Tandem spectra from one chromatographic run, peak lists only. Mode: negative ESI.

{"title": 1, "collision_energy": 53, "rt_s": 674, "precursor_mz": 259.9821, "ms2": [[51.0253,0.053],[79.9578,1.000],[91.9722,0.147],[91.9771,0.122],[124.0087,0.907],[164.1352,0.066],[189.8729,0.064],[217.9555,0.080]]}

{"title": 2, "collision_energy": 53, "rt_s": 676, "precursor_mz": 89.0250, "ms2": [[71.0139,0.029],[87.0093,0.021],[89.0250,1.000]]}

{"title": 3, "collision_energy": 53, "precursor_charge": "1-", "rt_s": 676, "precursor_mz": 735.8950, "ms2": [[79.9576,0.776],[112.9872,0.170],[124.0087,1.000],[163.8807,0.080],[191.9941,0.099],[270.1373,0.079],[601.7600,0.078],[605.1107,0.093]]}

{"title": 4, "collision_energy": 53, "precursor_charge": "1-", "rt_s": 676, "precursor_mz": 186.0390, "ms2": [[72.0092,0.336],[74.0249,0.591],[118.0525,1.000]]}

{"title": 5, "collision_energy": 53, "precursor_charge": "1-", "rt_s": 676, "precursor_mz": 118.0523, "ms2": [[72.0092,0.554],[74.0249,1.000],[91.9737,0.044],[118.0524,0.315]]}

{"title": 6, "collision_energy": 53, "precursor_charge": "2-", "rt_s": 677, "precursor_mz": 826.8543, "ms2": [[143.9023,0.091],[168.4750,0.102],[170.0142,0.115],[180.9735,0.722],[223.8229,0.097],[230.2392,0.098],[248.9609,1.000],[263.5529,0.116],[311.3288,0.120],[316.9479,0.643],[384.9354,0.303],[429.1635,0.135],[452.9236,0.542],[520.9073,0.614],[588.8971,0.438],[648.0063,0.146],[656.8886,0.442],[679.8693,0.178],[724.8727,0.302],[792.8613,0.458],[860.8556,0.722],[928.8414,0.636],[996.8279,0.851],[1064.8064,0.808],[1132.8032,0.866],[1200.7797,0.640],[1268.7744,0.400],[1336.7548,0.355]]}

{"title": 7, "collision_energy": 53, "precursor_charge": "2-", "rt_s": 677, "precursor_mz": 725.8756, "ms2": [[100.9468,0.021],[112.9869,1.000],[113.9901,0.166],[144.1337,0.023],[166.9046,0.022],[173.3000,0.023],[180.9742,0.061],[183.0061,0.022],[217.3215,0.030],[248.9610,0.045],[257.9197,0.020],[263.7813,0.024],[316.9472,0.049],[317.9503,0.031],[383.6184,0.025],[384.9376,0.027],[452.9225,0.112],[453.9269,0.192],[520.5103,0.022],[520.9133,0.065],[521.9131,0.165],[588.8974,0.102],[589.9022,0.310],[657.8871,0.076],[725.8727,0.030],[754.5746,0.024],[1001.1075,0.027]]}

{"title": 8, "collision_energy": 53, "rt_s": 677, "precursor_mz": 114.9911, "ms2": [[50.9677,0.357],[54.1957,0.330],[55.7941,0.367],[67.3002,0.451],[91.9746,1.000],[104.4029,0.427]]}

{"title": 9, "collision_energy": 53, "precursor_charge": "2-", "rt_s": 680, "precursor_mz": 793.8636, "ms2": [[112.9871,1.000],[113.9898,0.228],[131.7177,0.034],[147.3488,0.049],[149.8741,0.044],[163.1372,0.049],[180.9740,0.099],[193.0391,0.048],[195.5754,0.047],[248.9610,0.136],[261.0888,0.065],[319.1039,0.060],[371.0396,0.057],[384.9375,0.083],[439.9822,0.064],[453.9268,0.099],[520.9099,0.233],[521.9164,0.334],[558.0887,0.062],[561.7070,0.083],[588.8919,0.105],[589.9030,0.201],[656.8819,0.118],[657.8907,0.543],[725.8826,0.164],[929.8583,0.078],[1176.1138,0.083]]}

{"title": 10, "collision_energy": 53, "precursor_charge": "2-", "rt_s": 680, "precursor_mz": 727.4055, "ms2": [[109.5323,0.085],[112.5816,0.077],[112.9871,1.000],[113.0822,0.078],[114.9916,0.170],[118.0525,0.267],[120.1507,0.086],[175.2264,0.087],[186.0398,0.116],[280.6661,0.083],[384.9340,0.098],[454.9294,0.157],[535.9598,0.098],[590.9040,0.179],[767.0330,0.121]]}

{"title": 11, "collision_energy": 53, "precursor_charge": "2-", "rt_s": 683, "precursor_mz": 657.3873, "ms2": [[112.9869,1.000],[180.9736,0.033],[248.9606,0.046],[316.9464,0.054],[384.9358,0.250],[452.9232,0.148],[520.9105,0.352],[588.8983,0.080]]}

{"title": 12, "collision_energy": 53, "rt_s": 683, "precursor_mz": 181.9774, "ms2": [[52.8310,0.830],[61.1831,1.000],[61.6675,0.826],[65.2096,0.898]]}

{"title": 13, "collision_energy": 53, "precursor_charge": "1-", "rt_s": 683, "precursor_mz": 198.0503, "ms2": [[88.0410,1.000],[112.0534,0.026],[130.0636,0.132]]}

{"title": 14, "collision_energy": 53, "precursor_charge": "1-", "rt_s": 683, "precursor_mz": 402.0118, "ms2": [[52.0385,0.021],[88.0411,1.000],[108.0029,0.024],[112.9872,0.115],[130.0636,0.161],[180.9740,0.070],[198.0505,0.051],[228.0687,0.027],[265.0866,0.031],[266.0368,0.069],[334.0250,0.107]]}

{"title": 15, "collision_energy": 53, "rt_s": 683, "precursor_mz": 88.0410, "ms2": [[51.0233,0.019],[61.5606,0.022],[71.3559,0.023],[88.0410,1.000]]}

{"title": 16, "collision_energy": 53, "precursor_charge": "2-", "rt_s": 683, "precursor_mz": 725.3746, "ms2": [[112.9872,1.000],[180.9738,0.058],[248.9606,0.046],[316.9475,0.075],[384.9348,0.066],[452.9227,0.269],[520.9105,0.169],[588.8986,0.311],[589.9034,0.021],[656.8859,0.075]]}

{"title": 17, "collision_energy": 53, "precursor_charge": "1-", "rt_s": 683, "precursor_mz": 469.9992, "ms2": [[71.9447,0.028],[88.0412,1.000],[91.9752,0.065],[100.9496,0.034],[112.9871,0.275],[130.0634,0.179],[156.0297,0.054],[198.0502,0.046],[248.9608,0.116],[289.2540,0.044],[334.0238,0.158],[402.0112,0.091]]}

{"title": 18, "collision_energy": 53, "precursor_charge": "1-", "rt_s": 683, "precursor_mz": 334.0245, "ms2": [[68.9669,0.033],[88.0410,1.000],[89.9380,0.036],[91.9765,0.100],[99.9438,0.033],[110.8936,0.031],[112.0534,0.036],[112.9870,0.088],[130.0635,0.135],[198.0500,0.130],[266.0388,0.035]]}

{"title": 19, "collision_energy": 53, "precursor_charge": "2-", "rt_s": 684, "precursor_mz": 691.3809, "ms2": [[107.9034,0.040],[112.9871,1.000],[180.9735,0.101],[248.9614,0.097],[250.5951,0.042],[282.1370,0.050],[316.9472,0.096],[358.2907,0.042],[384.9359,0.072],[438.4966,0.037],[452.9211,0.116],[520.9122,0.119],[588.8989,0.098],[656.8876,0.106],[724.8718,0.113],[792.8602,0.069],[860.8511,0.064]]}

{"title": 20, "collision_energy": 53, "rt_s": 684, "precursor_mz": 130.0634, "ms2": [[61.9883,0.031],[67.8888,0.022],[88.0411,1.000]]}

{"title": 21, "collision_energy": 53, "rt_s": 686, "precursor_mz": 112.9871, "ms2": [[51.1207,0.198],[51.2743,0.239],[75.5058,0.271],[84.5799,0.251],[84.9914,1.000],[104.8166,0.233],[110.8159,0.262]]}

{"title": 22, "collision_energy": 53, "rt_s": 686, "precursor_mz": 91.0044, "ms2": [[54.7445,0.924],[55.2652,0.798],[57.4817,0.769],[57.6823,0.792],[59.9651,0.813],[60.0717,1.000]]}

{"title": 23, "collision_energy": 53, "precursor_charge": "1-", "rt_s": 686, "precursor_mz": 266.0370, "ms2": [[85.0769,0.043],[88.0410,1.000],[91.9757,0.127],[130.0637,0.128],[198.0501,0.225]]}

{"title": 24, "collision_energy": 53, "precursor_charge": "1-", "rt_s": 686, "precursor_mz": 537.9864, "ms2": [[88.0411,1.000],[91.9732,0.055],[91.9782,0.041],[112.9871,0.398],[130.0635,0.163],[156.0295,0.036],[180.9737,0.036],[248.9617,0.069],[316.9478,0.203],[334.0246,0.039],[402.0117,0.184],[409.8950,0.033],[469.9987,0.053]]}

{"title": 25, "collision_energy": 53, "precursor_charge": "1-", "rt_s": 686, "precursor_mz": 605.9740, "ms2": [[70.0616,0.028],[88.0411,1.000],[89.9697,0.026],[91.9746,0.105],[112.0529,0.036],[112.9872,0.537],[130.0639,0.170],[248.9612,0.125],[316.9471,0.102],[334.0254,0.036],[381.8808,0.030],[384.9344,0.113],[402.0122,0.064],[470.0002,0.173],[537.9869,0.040]]}

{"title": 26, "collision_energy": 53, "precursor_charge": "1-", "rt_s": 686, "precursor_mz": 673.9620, "ms2": [[88.0410,1.000],[91.9732,0.110],[108.9280,0.030],[112.9871,0.734],[130.0634,0.149],[156.0288,0.029],[198.0498,0.038],[316.9487,0.180],[348.3195,0.033],[371.8691,0.032],[384.9335,0.083],[402.0130,0.049],[452.9221,0.102],[470.0016,0.055],[537.9852,0.175],[605.9744,0.042],[661.2233,0.039],[664.6102,0.035]]}

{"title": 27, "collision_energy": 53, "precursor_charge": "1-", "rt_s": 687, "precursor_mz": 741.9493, "ms2": [[82.8715,0.048],[88.0410,1.000],[101.1190,0.042],[112.9872,0.815],[130.0633,0.182],[200.9575,0.057],[259.1488,0.049],[364.7225,0.049],[378.3777,0.057],[384.9358,0.107],[469.9991,0.075],[514.5692,0.052],[520.9105,0.083],[537.9897,0.048],[605.9745,0.172]]}

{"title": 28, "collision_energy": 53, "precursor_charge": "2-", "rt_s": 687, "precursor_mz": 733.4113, "ms2": [[112.1479,0.159],[112.9870,1.000],[134.0038,0.159],[141.9673,0.168],[187.6919,0.171],[198.0222,0.193],[253.9297,0.178],[410.7621,0.166],[636.7982,0.229],[676.4923,0.197],[693.0134,0.185]]}

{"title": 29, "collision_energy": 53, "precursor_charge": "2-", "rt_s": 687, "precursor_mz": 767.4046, "ms2": [[112.9871,1.000],[119.9796,0.092],[121.2102,0.099],[131.8857,0.088],[198.0503,0.143],[235.4556,0.099],[248.9606,0.150],[284.0845,0.104],[333.8961,0.125],[760.7818,0.111],[770.5980,0.119],[792.8587,0.134],[877.9221,0.133],[945.9056,0.141],[1013.8963,0.134],[1416.5642,0.115]]}

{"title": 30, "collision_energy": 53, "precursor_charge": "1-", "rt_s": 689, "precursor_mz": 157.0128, "ms2": [[89.0251,1.000],[91.9757,0.078],[138.3441,0.021]]}

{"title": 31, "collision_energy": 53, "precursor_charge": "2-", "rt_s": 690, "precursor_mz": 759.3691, "ms2": [[112.9871,1.000],[180.9735,0.108],[248.9605,0.160],[316.9474,0.109],[384.9353,0.068],[452.9218,0.090],[520.9104,0.070],[588.9001,0.100],[656.8848,0.091],[724.8711,0.096],[792.8585,0.106],[860.8475,0.101],[861.8378,0.025],[928.8445,0.096],[996.8157,0.086],[1064.8043,0.061],[1132.7969,0.033],[1200.7938,0.025]]}

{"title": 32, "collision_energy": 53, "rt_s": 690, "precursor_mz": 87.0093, "ms2": [[54.0653,0.138],[61.7483,0.174],[87.0094,1.000]]}

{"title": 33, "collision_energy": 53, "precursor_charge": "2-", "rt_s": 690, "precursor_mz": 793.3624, "ms2": [[112.9871,1.000],[180.9740,0.094],[248.9609,0.102],[316.9474,0.076],[384.9351,0.127],[452.9233,0.127],[520.9105,0.403],[588.8979,0.268],[656.8868,0.437],[724.8740,0.121],[860.8541,0.053],[928.8360,0.052],[996.8243,0.053],[1064.8102,0.041],[1132.7953,0.032],[1200.7788,0.022]]}

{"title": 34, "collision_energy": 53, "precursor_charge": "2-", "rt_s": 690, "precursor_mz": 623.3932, "ms2": [[91.9715,0.604],[91.9768,1.000],[110.2774,0.499],[153.7069,0.383],[262.8890,0.393],[374.2993,0.519],[384.3337,0.443],[1169.3303,0.487]]}

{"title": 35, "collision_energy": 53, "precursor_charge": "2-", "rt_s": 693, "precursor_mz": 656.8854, "ms2": [[112.9871,1.000],[180.9737,0.037],[248.9600,0.048],[316.9477,0.046],[384.9357,0.239],[452.9229,0.151],[520.9103,0.384],[588.8978,0.091],[656.8867,0.027]]}

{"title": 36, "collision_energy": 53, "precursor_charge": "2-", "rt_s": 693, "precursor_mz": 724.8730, "ms2": [[112.9870,1.000],[180.9737,0.056],[248.9603,0.041],[316.9470,0.062],[384.9350,0.057],[452.9227,0.244],[520.9103,0.151],[588.8981,0.349],[656.8858,0.070],[724.8719,0.038]]}

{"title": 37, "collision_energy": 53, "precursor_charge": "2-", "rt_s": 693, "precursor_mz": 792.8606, "ms2": [[112.9872,1.000],[180.9739,0.112],[248.9602,0.102],[316.9474,0.073],[384.9357,0.134],[452.9224,0.128],[520.9099,0.535],[588.8979,0.346],[656.8861,0.604],[724.8740,0.164],[792.8611,0.116],[860.8531,0.041],[928.8367,0.046],[996.8196,0.057],[1064.8096,0.044],[1132.8015,0.042],[1200.7878,0.022]]}

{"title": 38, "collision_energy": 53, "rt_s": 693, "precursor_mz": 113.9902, "ms2": [[53.9106,0.573],[68.9403,0.599],[69.9617,0.708],[70.0193,0.625],[78.9700,0.685],[80.9937,0.556],[84.0161,0.614],[85.9958,0.615],[88.9877,0.539],[91.1152,0.583],[98.0043,0.654],[105.0901,0.570],[105.1397,1.000],[105.9747,0.643],[106.9402,0.775],[108.9997,0.688]]}

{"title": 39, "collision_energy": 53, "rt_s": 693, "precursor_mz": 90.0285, "ms2": [[51.1913,0.040],[56.6065,0.046],[58.9405,0.042],[59.1409,0.038],[65.4155,0.039],[90.0284,1.000]]}

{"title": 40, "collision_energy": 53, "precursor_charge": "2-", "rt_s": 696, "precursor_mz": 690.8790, "ms2": [[103.5129,0.033],[112.9871,1.000],[118.1467,0.031],[128.3823,0.037],[140.0543,0.036],[172.4075,0.034],[174.8900,0.032],[180.9740,0.082],[182.0401,0.032],[196.5303,0.034],[248.9610,0.098],[249.6640,0.036],[283.1668,0.037],[316.9476,0.116],[384.9363,0.072],[391.4415,0.034],[452.9250,0.072],[520.9081,0.101],[588.8984,0.150],[656.8858,0.106],[724.8723,0.097],[772.3389,0.039],[792.8478,0.051],[860.8442,0.065]]}

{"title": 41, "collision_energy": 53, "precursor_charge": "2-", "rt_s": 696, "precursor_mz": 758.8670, "ms2": [[112.9871,1.000],[180.9739,0.104],[248.9602,0.175],[316.9469,0.111],[384.9338,0.078],[452.9230,0.084],[520.9083,0.102],[588.8997,0.106],[656.8912,0.091],[724.8718,0.091],[792.8570,0.110],[860.8495,0.130],[928.8317,0.111],[996.8325,0.097],[1064.8154,0.069],[1132.7938,0.065]]}

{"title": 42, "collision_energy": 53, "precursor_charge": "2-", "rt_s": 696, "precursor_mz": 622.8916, "ms2": [[91.9740,1.000],[104.6120,0.200],[112.4338,0.193],[117.2168,0.223],[127.6618,0.205],[134.5629,0.221],[230.2531,0.220],[361.3377,0.234],[408.1604,0.245],[591.2956,0.241],[936.0744,0.264],[985.1904,0.275]]}

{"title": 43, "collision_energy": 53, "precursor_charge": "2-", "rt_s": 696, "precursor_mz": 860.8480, "ms2": [[180.9740,0.292],[248.9606,0.222],[316.9471,0.148],[384.9351,0.107],[452.9225,0.224],[520.9104,0.224],[588.8981,0.978],[656.8867,0.467],[724.8743,1.000],[792.8615,0.323],[860.8488,0.221],[928.8370,0.088],[996.8218,0.130],[1064.8134,0.121],[1132.7994,0.149],[1200.7921,0.123],[1268.7758,0.070],[1336.7551,0.079],[1404.7474,0.040],[1472.7292,0.023]]}

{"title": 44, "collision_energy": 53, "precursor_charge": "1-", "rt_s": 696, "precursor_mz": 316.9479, "ms2": [[91.9760,0.364],[112.9870,1.000],[113.9905,0.523],[205.0413,0.155]]}

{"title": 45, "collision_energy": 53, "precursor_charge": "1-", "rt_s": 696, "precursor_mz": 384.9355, "ms2": [[91.9740,1.000],[112.9869,0.653],[351.4291,0.373],[357.9941,0.384]]}

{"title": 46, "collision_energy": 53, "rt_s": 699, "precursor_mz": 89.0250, "ms2": [[71.0139,0.032],[87.0092,0.022],[89.0251,1.000]]}

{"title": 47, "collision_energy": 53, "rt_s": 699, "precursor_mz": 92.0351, "ms2": [[50.8037,0.071],[58.2605,0.077],[59.1177,0.077],[92.0354,1.000]]}

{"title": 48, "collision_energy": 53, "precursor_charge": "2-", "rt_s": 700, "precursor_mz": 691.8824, "ms2": [[109.3222,0.134],[112.9869,1.000],[150.0157,0.156],[166.2702,0.149],[198.4197,0.158],[340.0526,0.162],[588.8993,0.200],[597.6760,0.157],[916.0979,0.192],[1355.7534,0.198]]}

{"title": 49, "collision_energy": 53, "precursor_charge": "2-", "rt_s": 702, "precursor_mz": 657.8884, "ms2": [[91.9762,0.174],[100.0413,0.051],[111.8032,0.046],[112.9871,1.000],[113.9905,0.227],[131.4897,0.042],[168.0293,0.090],[316.9481,0.055],[384.9352,0.122],[385.9395,0.176],[452.9225,0.063],[453.9272,0.113],[520.9077,0.073],[521.9129,0.301],[589.9001,0.153],[715.7589,0.051],[770.7381,0.053],[778.8356,0.048],[863.9383,0.049]]}

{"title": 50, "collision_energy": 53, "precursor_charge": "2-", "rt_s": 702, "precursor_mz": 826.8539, "ms2": [[117.5023,0.116],[152.7807,0.125],[155.6050,0.153],[162.3496,0.127],[165.4195,0.131],[180.9737,0.720],[195.0821,0.137],[248.9606,1.000],[314.7528,0.173],[316.9489,0.597],[384.9332,0.345],[452.9241,0.523],[520.9089,0.441],[588.8982,0.530],[656.8884,0.296],[724.8736,0.622],[792.8488,0.534],[860.8555,0.595],[928.8395,0.680],[996.8268,0.740],[1064.8082,0.685],[1132.7930,0.718],[1200.7775,0.443],[1512.4377,0.248],[1562.1002,0.279],[1587.1312,0.272]]}

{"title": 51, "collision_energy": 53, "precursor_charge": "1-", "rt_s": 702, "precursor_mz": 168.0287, "ms2": [[72.0092,0.062],[91.9727,0.029],[91.9774,0.024],[98.0259,0.050],[100.0415,0.810],[125.0087,0.019],[140.0342,0.073],[168.0289,1.000]]}

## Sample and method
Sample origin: Rattus norvegicus
Instrument: Thermo Q Exactive Orbitrap
Study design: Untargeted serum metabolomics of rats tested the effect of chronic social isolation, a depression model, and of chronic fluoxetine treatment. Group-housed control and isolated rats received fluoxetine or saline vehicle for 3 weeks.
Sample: health: chronic social isolation (depression model); material: serum; time: 3 weeks treatment; treatment: vehicle (saline); group: Chronic social isolation
Project: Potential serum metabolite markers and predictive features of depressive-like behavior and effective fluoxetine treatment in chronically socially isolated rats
